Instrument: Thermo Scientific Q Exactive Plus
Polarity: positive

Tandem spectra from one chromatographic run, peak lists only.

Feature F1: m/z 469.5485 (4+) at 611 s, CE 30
131.0702: 5
133.0858: 100
134.0891: 5
146.0938: 11
155.0990: 15
164.1047: 5
168.1070: 5
175.0963: 5
177.1121: 60
178.1149: 5
199.1252: 27
207.6382: 7
221.1385: 41
221.6402: 7
229.6519: 8
243.1515: 19
243.6536: 6
251.6646: 8
265.1649: 12
270.8400: 7
273.6778: 6
283.1750: 7
285.5157: 4
309.1906: 5
327.2015: 6
353.2168: 4
503.3106: 4
591.3610: 5

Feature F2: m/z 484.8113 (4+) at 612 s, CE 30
134.0890: 9
146.0938: 17
155.0992: 26
164.1049: 8
168.1067: 8
177.1122: 100
199.1254: 46
207.6385: 12
221.1387: 69
221.6402: 9
229.6521: 20
243.1517: 29
251.6653: 18
256.1638: 9
265.1649: 22
270.8407: 8
273.6776: 15
283.1747: 11
285.5154: 17
295.6912: 9
300.1902: 8
309.1910: 8
327.2016: 8
353.2171: 8
476.3002: 9
476.5499: 10
547.3342: 9
635.3906: 8

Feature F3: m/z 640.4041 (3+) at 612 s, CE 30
133.0859: 100
134.0892: 7
146.0939: 7
155.0990: 10
177.1123: 55
199.1255: 20
207.6390: 11
221.1387: 30
221.6409: 6
229.6520: 18
243.1519: 15
251.6649: 16
265.1647: 9
273.6782: 13
283.1739: 6
295.6922: 7
629.0521: 6
629.3885: 9
634.7302: 19
635.0643: 31
635.3972: 11
640.4041: 10
797.5010: 5
798.0026: 6
819.5109: 6
820.0101: 6
841.5223: 6
842.0224: 6

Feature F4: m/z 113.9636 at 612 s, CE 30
57.8769: 13
58.6514: 14
67.9250: 100
86.8343: 12
97.4219: 48
97.4287: 26

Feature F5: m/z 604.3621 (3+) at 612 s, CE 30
129.0543: 5
131.0703: 13
133.0859: 100
134.0890: 5
146.0939: 6
147.0653: 6
153.0833: 5
155.0992: 10
164.1048: 3
168.1077: 5
175.0967: 9
177.1122: 45
178.1159: 3
191.0914: 5
199.1254: 19
206.1153: 4
207.6386: 4
219.1232: 5
221.1385: 29
221.6399: 4
228.1277: 5
229.6517: 7
235.1171: 6
243.1520: 12
250.1409: 4
251.6646: 5
265.1644: 9
283.1752: 6

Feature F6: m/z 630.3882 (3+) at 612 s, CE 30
131.0703: 13
133.0859: 100
134.0893: 7
146.0939: 7
147.0652: 13
153.0835: 6
155.0992: 9
175.0965: 7
177.1122: 53
191.0915: 9
199.1255: 14
207.6391: 6
221.1387: 25
221.6404: 6
229.6518: 12
243.1516: 15
251.6652: 11
258.6547: 6
265.1642: 8
273.6783: 8
613.0320: 5
613.3707: 5
618.7102: 23
619.0435: 22
619.3784: 9
624.7153: 8
625.0469: 9
630.3898: 28

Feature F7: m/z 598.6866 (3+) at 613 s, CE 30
124.0807: 21
129.0548: 7
131.0703: 13
133.0859: 100
134.0890: 5
146.0938: 13
147.0652: 6
155.0992: 15
164.1044: 5
168.1070: 9
175.0966: 8
177.1122: 61
184.1020: 4
190.1199: 5
191.0917: 4
199.1253: 26
206.1154: 5
219.1231: 5
221.1387: 29
221.6398: 3
228.1284: 4
235.1188: 4
239.1503: 3
243.1516: 10
265.1646: 6
283.1755: 8
309.1907: 3
327.2014: 4

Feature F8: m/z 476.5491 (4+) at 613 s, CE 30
131.0703: 7
133.0860: 100
134.0894: 7
146.0939: 12
149.0236: 18
155.0991: 14
168.1071: 6
175.0966: 6
177.1122: 60
193.0497: 48
194.0530: 17
199.1254: 25
199.6270: 5
221.1387: 32
221.6405: 6
229.6521: 7
237.0761: 88
238.0794: 41
239.0815: 9
243.1518: 15
251.6649: 5
265.1645: 9
283.1754: 7
467.7606: 5
680.4141: 8
696.4391: 6
697.4426: 12
698.4449: 7

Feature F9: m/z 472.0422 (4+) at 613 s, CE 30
131.0703: 6
133.0860: 100
134.0893: 6
146.0939: 14
155.0992: 17
155.6009: 3
164.1045: 7
166.6073: 3
168.1071: 7
175.0964: 4
177.1123: 62
177.6140: 4
178.1154: 5
190.1198: 3
199.1254: 24
199.6271: 5
221.1388: 31
221.6401: 5
229.6524: 4
243.1519: 13
243.6537: 3
251.6650: 3
265.1646: 9
283.1757: 7
327.2015: 4
371.2275: 3
415.2552: 3
459.2805: 3

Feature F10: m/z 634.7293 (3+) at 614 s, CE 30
131.0704: 7
133.0859: 100
134.0892: 7
146.0940: 4
155.0991: 10
164.1044: 4
175.0967: 6
177.1123: 53
178.1157: 3
199.1254: 18
207.6387: 8
221.1387: 33
221.6405: 5
229.6520: 16
243.1517: 14
243.6532: 4
251.6651: 13
265.1646: 10
270.8402: 5
273.6782: 9
283.1751: 8
285.5160: 5
295.6921: 5
309.1913: 4
317.7044: 3
327.2019: 5
353.2172: 5
397.2439: 4

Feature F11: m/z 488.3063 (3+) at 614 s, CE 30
102.0676: 18
117.0547: 14
117.0910: 8
124.0807: 11
131.0703: 7
133.0860: 100
134.0897: 6
146.0939: 6
149.0236: 5
155.0992: 8
177.1123: 47
193.0498: 20
199.1253: 18
205.1075: 11
207.6390: 6
221.1387: 27
229.6520: 11
237.0757: 13
243.1517: 12
243.6515: 9
251.6652: 9
265.1647: 8
265.6626: 5
273.6779: 5
467.6241: 12
467.9588: 7
591.3619: 5
635.3892: 6

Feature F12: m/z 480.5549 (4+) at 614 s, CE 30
133.0859: 100
134.0892: 6
146.0939: 10
155.0992: 16
164.1045: 5
168.1071: 6
175.0967: 5
177.1123: 64
178.1156: 5
193.0497: 7
199.1254: 28
199.6269: 6
207.6387: 8
221.1387: 36
221.6402: 6
229.6521: 11
237.0765: 4
243.1516: 19
243.6535: 5
251.6651: 9
265.1649: 14
270.8398: 6
273.6778: 5
283.1752: 7
300.1917: 5
327.2010: 5
353.2180: 5
591.3613: 5

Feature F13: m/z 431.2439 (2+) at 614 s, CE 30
67.7913: 5
88.0232: 11
89.0598: 58
110.0363: 100
110.5380: 12
133.0859: 27
149.0234: 8
176.0757: 7
177.1121: 6
193.0496: 21
229.1079: 5
237.0760: 13
239.1489: 6
251.1204: 10
273.1333: 17
273.6350: 5
281.1022: 24
295.1466: 24
295.6484: 7
303.6596: 6
317.1595: 9
325.1283: 23
339.1727: 4
369.1547: 18
413.1809: 9
414.2185: 22
414.7191: 11
422.7309: 5

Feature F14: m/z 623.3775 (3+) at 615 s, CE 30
131.0702: 8
133.0859: 100
134.0892: 4
146.0939: 10
155.0991: 21
164.1045: 8
168.1071: 6
175.0966: 7
177.1122: 66
177.6135: 5
178.1153: 3
190.1202: 3
197.6251: 3
199.1253: 34
199.6266: 5
219.1230: 4
221.1387: 38
221.6401: 4
239.1489: 4
243.1517: 13
243.6541: 3
265.1649: 7
283.1754: 8
309.1914: 3
327.2013: 5
371.2292: 3
468.2140: 3
605.2982: 4

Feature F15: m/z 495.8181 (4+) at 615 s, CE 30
146.0939: 16
155.0991: 26
168.1071: 10
175.0972: 9
177.1122: 100
178.1155: 8
199.1254: 37
199.6274: 11
207.6388: 14
221.1387: 52
221.6406: 10
229.6519: 24
243.1517: 28
243.6528: 8
251.6647: 17
265.1652: 20
270.8405: 15
273.6777: 13
283.1750: 10
285.5158: 16
285.8498: 8
295.6917: 10
300.1913: 11
487.3070: 13
487.5586: 8
547.3333: 8
591.3621: 10
635.3927: 10

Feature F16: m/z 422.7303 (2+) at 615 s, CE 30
87.0443: 4
88.0231: 15
89.0597: 51
110.0362: 100
110.5380: 10
133.0858: 25
149.0229: 10
154.0628: 4
176.0755: 7
177.1116: 5
193.0495: 21
220.1019: 4
229.1073: 6
237.0752: 15
251.1203: 14
273.1337: 16
281.1024: 23
283.1752: 5
295.1464: 19
295.6481: 5
317.1607: 9
325.1284: 20
369.1545: 18
370.1573: 4
405.2640: 5
413.1821: 7
414.2153: 5
414.7190: 4

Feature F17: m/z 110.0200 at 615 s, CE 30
55.3632: 20
67.9397: 58
67.9438: 73
70.2246: 19
88.3118: 23
97.4244: 100

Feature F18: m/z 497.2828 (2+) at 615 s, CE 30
73.0289: 25
73.0653: 4
80.0547: 8
87.0441: 19
89.0597: 89
90.0631: 5
102.0675: 8
110.0362: 10
117.0910: 3
124.0807: 5
131.0702: 3
133.0858: 55
134.0895: 4
149.0234: 27
177.1121: 20
193.0495: 100
194.0529: 9
199.1252: 4
221.1385: 11
229.6517: 3
237.0758: 77
238.0791: 9
243.1509: 4
281.1025: 3
488.7701: 7
723.4357: 5
740.4651: 8
784.4879: 6

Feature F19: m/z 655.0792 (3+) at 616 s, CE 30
146.0937: 13
155.0990: 19
177.1122: 100
199.1253: 32
207.6385: 14
221.1386: 52
229.6519: 30
243.1515: 29
251.6648: 33
265.1647: 15
270.8395: 13
273.6780: 22
283.1752: 13
285.5152: 12
295.6909: 15
300.1909: 13
643.7291: 19
644.0651: 12
649.4045: 60
649.7388: 47
650.0734: 21
655.0801: 39
797.4981: 11
819.5105: 15
841.5222: 13
863.5371: 14
864.0388: 11
885.5500: 12

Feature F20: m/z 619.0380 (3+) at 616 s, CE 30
129.0547: 4
131.0703: 14
133.0858: 100
134.0892: 6
146.0936: 7
147.0650: 7
155.0991: 10
164.1043: 4
168.1066: 4
175.0965: 10
177.1121: 57
178.1159: 4
191.0912: 7
199.1253: 21
207.6385: 5
221.1386: 30
221.6406: 6
228.1279: 5
229.6519: 4
235.1181: 7
243.1514: 14
250.1411: 4
251.6644: 5
258.6538: 4
265.1649: 8
273.6777: 4
283.1753: 6
327.2016: 5

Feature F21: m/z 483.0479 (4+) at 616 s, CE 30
133.0859: 100
134.0890: 6
146.0938: 13
149.0235: 5
155.0990: 18
155.6006: 3
164.1046: 7
168.1070: 8
175.0965: 6
177.1121: 67
178.1154: 4
190.1201: 4
193.0496: 12
199.1252: 29
199.6271: 4
221.1386: 37
221.6403: 6
229.6517: 4
237.0759: 15
239.1487: 4
243.1516: 16
243.6530: 5
265.1648: 10
283.1753: 8
309.1913: 3
327.2014: 5
371.2273: 3
464.7405: 3

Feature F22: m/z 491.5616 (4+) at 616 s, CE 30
146.0936: 16
155.0991: 25
164.1045: 8
168.1068: 7
175.0966: 9
177.1121: 100
178.1153: 7
199.1253: 43
199.6266: 8
207.6389: 12
221.1386: 65
221.6403: 11
229.6517: 18
243.1516: 32
251.6647: 14
256.1644: 7
265.1645: 17
270.8396: 10
273.6781: 10
283.1751: 12
285.5155: 7
295.6908: 6
300.1912: 7
309.1909: 7
327.2016: 8
353.2173: 8
547.3320: 7
591.3610: 7

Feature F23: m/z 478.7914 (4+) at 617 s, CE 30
133.0858: 100
134.0892: 7
144.5941: 2
146.0938: 17
146.5954: 3
153.5993: 3
155.0990: 18
155.6007: 3
164.1042: 6
166.6070: 3
168.1069: 10
175.0965: 5
177.1121: 64
177.6140: 4
178.1154: 4
190.1198: 3
199.1253: 23
199.6271: 5
221.1386: 26
221.6397: 3
239.1489: 3
243.1516: 5
265.1643: 5
283.1753: 9
327.2018: 5
371.2278: 4
415.2534: 3
459.2794: 3

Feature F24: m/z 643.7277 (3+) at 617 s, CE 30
133.0859: 100
134.0894: 5
146.0938: 8
155.0992: 13
164.1044: 5
168.1072: 5
175.0966: 7
177.1123: 64
190.1197: 3
199.1254: 30
199.6271: 5
207.6387: 6
219.1229: 3
221.1387: 42
221.6403: 5
229.6520: 11
243.1517: 21
243.6535: 3
251.6650: 8
256.1642: 4
265.1647: 14
270.8400: 4
273.6779: 5
283.1753: 7
285.5155: 4
309.1914: 5
327.2019: 5
353.2178: 4

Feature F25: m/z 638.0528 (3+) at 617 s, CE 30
133.0860: 100
134.0892: 7
146.0939: 12
155.0991: 21
155.6010: 3
164.1044: 7
168.1071: 7
175.0967: 7
175.6126: 2
177.1123: 67
177.6139: 4
178.1157: 4
190.1202: 5
197.6261: 2
199.1255: 33
199.6272: 7
219.1230: 3
221.1388: 37
221.6403: 5
239.1493: 3
243.1515: 13
243.6534: 3
265.1650: 7
283.1753: 7
309.1917: 4
327.2023: 4
353.2182: 2
371.2278: 3

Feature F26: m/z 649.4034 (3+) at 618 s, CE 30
146.0935: 12
155.0991: 20
175.0964: 12
177.1122: 100
199.1252: 35
199.6268: 8
207.6387: 16
221.1385: 64
221.6398: 9
229.6519: 33
230.1540: 7
243.1515: 28
243.6535: 6
251.6648: 28
256.1638: 8
265.1644: 17
270.8399: 12
273.6779: 19
283.1746: 11
285.5157: 11
295.6914: 12
300.1917: 9
309.1909: 9
327.2008: 7
353.2175: 11
819.5074: 7
841.5190: 8
863.5381: 9

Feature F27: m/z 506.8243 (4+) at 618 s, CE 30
146.0938: 14
155.0991: 25
177.1121: 100
199.1253: 41
199.6266: 12
207.6385: 14
221.1387: 60
221.6403: 10
229.6518: 20
241.1918: 9
243.1516: 27
243.6534: 8
251.6649: 21
256.1653: 9
265.1643: 19
270.8406: 15
273.6783: 16
283.1756: 12
285.5151: 12
295.6909: 11
300.1904: 8
309.1915: 9
327.2018: 8
353.2164: 10
498.3129: 13
498.5632: 14
591.3644: 10
635.3893: 9

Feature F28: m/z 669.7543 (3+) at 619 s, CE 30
146.0938: 12
155.0991: 19
175.0966: 12
177.1123: 100
199.1253: 32
207.6391: 17
221.1388: 60
229.6520: 33
243.1516: 28
251.6650: 33
265.1649: 17
270.8402: 12
273.6781: 23
285.5159: 14
295.6910: 17
300.1915: 11
658.4058: 17
658.7388: 11
664.0806: 68
664.4142: 46
664.7487: 29
669.7560: 66
819.5105: 12
841.5244: 15
863.5399: 14
864.0403: 11
885.5510: 14
907.5639: 15

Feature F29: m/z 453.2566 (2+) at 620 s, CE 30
87.0441: 4
88.0233: 13
89.0598: 56
110.0363: 100
110.5380: 12
133.0859: 28
149.0235: 8
176.0757: 7
177.1122: 7
193.0496: 20
229.1073: 4
237.0759: 12
239.1486: 4
251.1202: 6
273.1335: 8
281.1020: 24
295.1466: 14
317.1599: 21
317.6613: 4
325.1284: 21
325.6733: 6
339.1729: 10
347.6861: 5
369.1545: 15
413.1808: 7
436.2305: 17
436.7325: 8
444.7438: 6

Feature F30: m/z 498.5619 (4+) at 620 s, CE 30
146.0939: 18
149.0236: 12
155.0992: 23
164.1046: 8
168.1071: 10
175.0967: 9
177.1122: 100
178.1156: 7
193.0496: 26
194.0531: 9
199.1254: 38
199.6270: 7
207.6388: 8
221.1387: 58
221.6406: 9
229.6520: 14
237.0760: 52
238.0794: 25
243.1517: 25
251.6649: 11
265.1648: 17
270.8406: 7
273.6781: 7
281.1024: 7
283.1756: 10
309.1910: 7
327.2018: 7
741.4691: 8

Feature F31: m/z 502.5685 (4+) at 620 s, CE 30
146.0938: 15
155.0990: 23
168.1071: 10
175.0968: 9
177.1122: 100
193.0497: 19
199.1253: 42
207.6391: 14
221.1387: 63
221.6402: 12
229.6521: 20
237.0761: 20
243.1517: 31
243.6525: 11
251.6649: 20
256.1645: 8
265.1648: 21
270.8402: 8
273.6784: 11
283.1755: 11
285.5159: 7
295.6916: 8
309.1914: 9
327.2014: 9
353.2177: 8
591.3606: 8
635.3898: 8
679.4136: 8

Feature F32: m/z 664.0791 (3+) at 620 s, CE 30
146.0939: 12
155.0992: 19
175.0968: 11
177.1123: 100
199.1254: 35
207.6389: 15
221.1388: 65
221.6405: 9
229.6520: 33
243.1518: 34
251.6649: 23
256.1650: 8
265.1648: 17
270.8404: 12
273.6782: 19
283.1755: 14
285.5159: 10
295.6910: 10
300.1917: 10
309.1911: 10
317.7055: 7
327.2011: 9
353.2177: 10
397.2439: 9
841.5263: 11
863.5323: 8
885.5494: 8
1004.6263: 8

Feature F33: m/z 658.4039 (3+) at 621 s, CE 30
146.0939: 14
155.0990: 21
168.1071: 8
175.0966: 10
177.1122: 100
190.1199: 5
199.1254: 42
199.6269: 6
207.6389: 9
219.1234: 6
221.1387: 66
221.6404: 10
229.6521: 15
239.1491: 5
243.1516: 33
243.6539: 5
251.6649: 12
256.1640: 7
265.1645: 16
270.8403: 6
273.6775: 6
283.1747: 13
285.5151: 7
309.1916: 9
327.2013: 6
353.2162: 7
371.2280: 6
397.2432: 6

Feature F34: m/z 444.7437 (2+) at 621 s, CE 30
67.9128: 5
87.0442: 5
88.0232: 20
89.0598: 63
110.0363: 100
110.5379: 15
133.0859: 27
149.0232: 9
154.0629: 5
176.0759: 6
177.1120: 7
193.0496: 23
198.0888: 4
229.1078: 5
237.0763: 10
251.1201: 9
273.1339: 14
273.6349: 6
281.1023: 24
282.1056: 4
295.1465: 17
295.6484: 5
317.1600: 18
317.6619: 5
325.1283: 23
339.1724: 8
369.1542: 16
413.1803: 8

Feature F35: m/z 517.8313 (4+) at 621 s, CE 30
146.0938: 14
155.0991: 22
177.1122: 100
193.0496: 30
199.1252: 39
205.1070: 10
207.6387: 11
221.1385: 61
221.6399: 13
229.6519: 22
237.0759: 23
243.1517: 25
243.6519: 11
251.6646: 19
265.1649: 20
270.8401: 9
273.6779: 16
283.1747: 10
285.5155: 11
295.6915: 10
309.1909: 9
497.3083: 10
502.6501: 9
502.9846: 9
591.3645: 9
635.3879: 11
679.4143: 10
828.5156: 9

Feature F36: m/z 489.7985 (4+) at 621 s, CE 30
146.0937: 25
149.0232: 8
153.5992: 4
155.0990: 30
164.1044: 11
168.1069: 16
175.0965: 9
175.6126: 4
177.1121: 100
177.6134: 6
178.1158: 6
193.0494: 16
199.1253: 34
199.6263: 8
221.1386: 41
221.6403: 8
237.0759: 42
238.0794: 9
239.1488: 4
243.1516: 11
265.1646: 9
281.1021: 9
282.1060: 5
283.1746: 11
327.2023: 8
371.2274: 7
415.2531: 6
459.2776: 4

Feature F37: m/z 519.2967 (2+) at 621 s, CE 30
73.0288: 16
80.0547: 6
87.0441: 13
89.0597: 71
90.0630: 4
102.0675: 4
110.0362: 11
124.0805: 3
131.0703: 3
133.0858: 38
134.0892: 3
149.0234: 24
177.1121: 14
193.0495: 100
194.0531: 7
199.1255: 3
221.1385: 6
229.6519: 3
237.0758: 71
238.0791: 8
243.1520: 3
281.1017: 5
325.1277: 4
510.7821: 5
767.4645: 3
784.4913: 7
785.4925: 3
828.5162: 5

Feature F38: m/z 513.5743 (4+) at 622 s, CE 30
146.0937: 14
155.0990: 23
164.1045: 7
168.1067: 9
175.0967: 8
177.1121: 100
178.1155: 8
199.1252: 37
199.6268: 8
207.6386: 13
221.1385: 66
221.6403: 12
229.6517: 21
243.1514: 33
243.6533: 7
251.6647: 18
256.1642: 8
265.1647: 21
270.8399: 13
273.6780: 15
283.1751: 11
285.5157: 11
295.6909: 8
300.1913: 10
309.1910: 8
327.2009: 8
353.2174: 8
635.3876: 6

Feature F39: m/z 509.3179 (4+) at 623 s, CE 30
146.0939: 16
155.0991: 25
164.1045: 9
168.1069: 9
175.0965: 9
177.1122: 100
178.1155: 7
193.0496: 18
199.1254: 41
199.6269: 9
207.6387: 9
221.1386: 65
221.6401: 9
229.6519: 16
237.0759: 29
243.1516: 32
243.6534: 7
251.6647: 13
256.1647: 7
265.1646: 17
270.8400: 7
273.6778: 8
283.1754: 12
285.5160: 7
300.1910: 6
309.1914: 7
327.2015: 8
353.2174: 7

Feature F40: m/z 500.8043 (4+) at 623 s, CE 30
146.0938: 24
146.5956: 4
153.5994: 4
155.0991: 32
155.6007: 5
164.1045: 11
166.6072: 4
168.1069: 16
175.0965: 9
175.6120: 4
177.1122: 100
177.6141: 6
178.1154: 6
190.1200: 7
197.6255: 4
199.1254: 36
199.6271: 6
219.1227: 4
221.1386: 42
221.6400: 6
239.1485: 4
243.1517: 12
265.1645: 9
283.1754: 12
327.2017: 8
371.2276: 8
415.2543: 6
459.2799: 5

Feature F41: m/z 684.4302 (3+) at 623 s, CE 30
146.0937: 13
155.0990: 18
175.0963: 11
177.1122: 100
199.1253: 34
207.6391: 17
221.1386: 63
229.6518: 32
243.1514: 25
251.6647: 34
265.1644: 14
273.6781: 25
285.5159: 13
295.6914: 15
300.1914: 12
353.2175: 11
673.0785: 11
673.4119: 12
678.7559: 50
679.0898: 75
679.4224: 27
679.7573: 14
684.4312: 48
864.0381: 11
885.5529: 14
886.0511: 13
908.0668: 13
930.0791: 11

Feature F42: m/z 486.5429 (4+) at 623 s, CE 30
134.0893: 10
146.0937: 29
147.0651: 8
149.0234: 12
153.0833: 7
155.0989: 21
164.1043: 7
168.1068: 11
175.0964: 20
177.1121: 100
177.6139: 7
190.1200: 12
191.0915: 8
193.0496: 34
199.1251: 34
199.6270: 7
219.1228: 8
221.1383: 50
221.6400: 8
228.1282: 7
235.1172: 7
237.0759: 51
239.1482: 7
243.1519: 22
265.1648: 10
281.1018: 7
283.1761: 12
327.2017: 8

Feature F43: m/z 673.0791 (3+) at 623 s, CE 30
146.0938: 17
155.0990: 23
164.1045: 7
168.1067: 10
175.0966: 13
177.1122: 100
178.1159: 6
190.1198: 8
199.1254: 51
199.6273: 5
207.6389: 11
219.1231: 5
221.1386: 69
221.6400: 11
229.6520: 17
243.1517: 28
243.6537: 6
251.6643: 14
265.1647: 15
270.8406: 9
273.6779: 9
283.1756: 14
285.5165: 5
300.1905: 6
309.1912: 7
327.2025: 6
353.2163: 10
662.7372: 6

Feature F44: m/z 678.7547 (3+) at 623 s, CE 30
146.0934: 10
155.0989: 18
175.0967: 16
177.1121: 100
178.1155: 8
199.1252: 36
207.6387: 19
221.1384: 67
221.6398: 10
229.6519: 32
243.1516: 27
243.6539: 8
251.6645: 30
252.1664: 8
265.1644: 19
270.8400: 10
273.6780: 19
283.1751: 13
285.5165: 9
295.6909: 10
300.1917: 7
309.1914: 10
327.2005: 11
353.2178: 12
371.2276: 11
842.0262: 8
864.0332: 8
908.0587: 9

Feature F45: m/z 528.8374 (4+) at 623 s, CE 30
146.0938: 15
155.0990: 24
164.1047: 8
168.1069: 9
175.0968: 9
177.1121: 100
199.1253: 36
207.6387: 12
221.1385: 61
221.6401: 9
229.6517: 22
243.1515: 29
251.6643: 19
265.1643: 19
270.8398: 17
273.6777: 15
283.1750: 11
285.5150: 14
295.6906: 9
300.1918: 11
314.8662: 8
317.7035: 8
327.2015: 9
353.2172: 10
520.3257: 12
520.5760: 9
591.3669: 8
635.3915: 11

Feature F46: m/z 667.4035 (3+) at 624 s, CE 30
144.5939: 4
146.0938: 17
153.5993: 4
155.0989: 34
155.6008: 3
161.1168: 3
164.1039: 12
168.1069: 13
175.0963: 12
177.1122: 100
177.6136: 6
178.1155: 6
190.1199: 5
197.6261: 5
199.1251: 52
199.6268: 11
212.1322: 3
219.1230: 6
221.1384: 53
221.6396: 9
222.1413: 3
243.1517: 26
265.1641: 13
283.1758: 10
309.1908: 6
327.2016: 7
353.2169: 4
397.2438: 3

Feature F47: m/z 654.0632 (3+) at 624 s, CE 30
146.0939: 12
147.0654: 19
155.0992: 16
175.0969: 19
177.1122: 100
191.0915: 11
199.1258: 20
199.6276: 8
207.6383: 11
214.6289: 15
221.1384: 50
221.6394: 9
229.6520: 22
235.1184: 16
236.6417: 13
243.1514: 18
251.6646: 21
256.1653: 8
258.6548: 14
265.1646: 18
273.6770: 11
283.1743: 11
285.5152: 9
295.6914: 13
309.1921: 9
848.5154: 10
870.5269: 8
871.0325: 9

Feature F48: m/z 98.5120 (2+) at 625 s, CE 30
52.5869: 8
55.0549: 21
56.9429: 9
57.6056: 8
57.9354: 17
62.6630: 8
69.8568: 14
70.0658: 22
71.0498: 8
72.9377: 21
73.9886: 7
79.0546: 29
80.1392: 7
81.0702: 100
87.0042: 32
96.4416: 8
97.0091: 8
111.6781: 8
113.9638: 12
115.9647: 10
118.5502: 7
126.2079: 8
131.9748: 15
145.5639: 8
147.8633: 8
186.0855: 8

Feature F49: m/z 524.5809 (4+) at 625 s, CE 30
146.0938: 16
149.0234: 7
155.0991: 23
164.1047: 6
168.1071: 9
175.0965: 9
177.1122: 100
193.0496: 24
199.1254: 44
199.6272: 6
207.6388: 12
221.1387: 64
221.6403: 9
229.6521: 19
237.0761: 22
243.1517: 29
243.6534: 6
251.6652: 16
265.1646: 22
270.8406: 10
273.6781: 15
283.1753: 11
285.5161: 12
295.6916: 8
300.1907: 8
309.1906: 8
327.2023: 7
353.2174: 9

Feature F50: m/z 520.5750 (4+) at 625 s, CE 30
146.0938: 17
149.0233: 9
155.0990: 26
164.1044: 8
168.1069: 9
175.0965: 11
177.1121: 100
190.1201: 6
193.0496: 20
199.1253: 44
199.6269: 8
207.6387: 11
221.1386: 63
221.6401: 10
229.6518: 15
237.0759: 49
238.0792: 20
243.1517: 28
243.6532: 7
251.6646: 12
265.1646: 20
270.8400: 7
273.6780: 7
281.1022: 11
283.1749: 10
309.1905: 8
327.2014: 8
785.4938: 7

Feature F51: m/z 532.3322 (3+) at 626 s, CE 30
110.0364: 8
117.0546: 12
117.0910: 8
124.0806: 12
131.0703: 7
133.0858: 100
134.0891: 6
149.0234: 17
155.0991: 9
175.0966: 6
177.1122: 44
193.0496: 61
199.1253: 15
205.1073: 7
207.6381: 6
221.1386: 28
221.6398: 5
229.6517: 9
237.0759: 49
243.1519: 11
243.6507: 5
251.6646: 8
265.1645: 7
265.6635: 5
273.6783: 6
283.1751: 7
511.9845: 6
828.5143: 6
